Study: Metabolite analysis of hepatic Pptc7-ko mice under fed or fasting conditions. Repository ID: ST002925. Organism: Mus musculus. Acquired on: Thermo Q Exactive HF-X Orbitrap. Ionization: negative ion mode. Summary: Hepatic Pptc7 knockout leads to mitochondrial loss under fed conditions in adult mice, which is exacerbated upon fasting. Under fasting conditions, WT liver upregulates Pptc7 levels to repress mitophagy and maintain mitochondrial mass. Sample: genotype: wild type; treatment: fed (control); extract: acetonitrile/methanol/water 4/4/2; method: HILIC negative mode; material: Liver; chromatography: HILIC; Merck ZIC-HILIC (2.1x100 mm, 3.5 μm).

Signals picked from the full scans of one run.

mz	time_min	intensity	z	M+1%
170.8324	7.97	7.8e5	-	-
194.8527	7.97	7.5e5	-	-
187.8602	7.97	7.4e5	-	-
173.8279	7.97	6.6e5	-	-
140.9843	7.97	6.4e5	-	-
158.8700	7.97	5.8e5	-	-
225.9259	7.97	5.0e5	-	-
160.8676	7.97	4.8e5	-	-
82.9531	7.98	3.4e6	-	-
189.8609	7.98	2.5e6	-	-
191.8575	7.98	1.7e6	-	-
203.0225	7.98	1.3e6	-	-
172.8418	7.98	5.3e5	-	-
206.9741	7.99	9.4e5	-	-
193.8149	7.99	6.4e5	-	-
213.9505	7.99	6.3e5	-	-
141.0479	7.99	4.8e5	-	-
215.0322	8.00	4.6e6	1	8
186.9239	8.00	3.4e6	-	-
258.0552	8.00	3.4e6	1	10
159.9046	8.00	3.1e6	-	-
135.8938	8.00	2.4e6	-	-
164.8385	8.00	2.3e6	-	-
261.0547	8.00	2.1e6	-	-
201.8014	8.00	1.5e6	-	-
269.0545	8.00	1.2e6	-	-
166.8349	8.00	1.2e6	-	-
132.8992	8.00	1.1e6	-	-
256.0590	8.00	1.1e6	-	-
417.1188	8.00	1.1e6	-	-
224.0671	8.00	9.5e5	-	-
137.8909	8.00	8.9e5	-	-
556.3194	8.00	8.6e5	-	-
130.9912	8.00	8.6e5	-	-
294.0320	8.00	6.4e5	-	-
581.3650	8.00	6.2e5	-	-
190.0714	8.00	5.6e5	-	-
164.8354	8.01	3.3e6	-	-
192.9579	8.01	2.1e6	-	-
175.0240	8.01	1.7e6	-	-
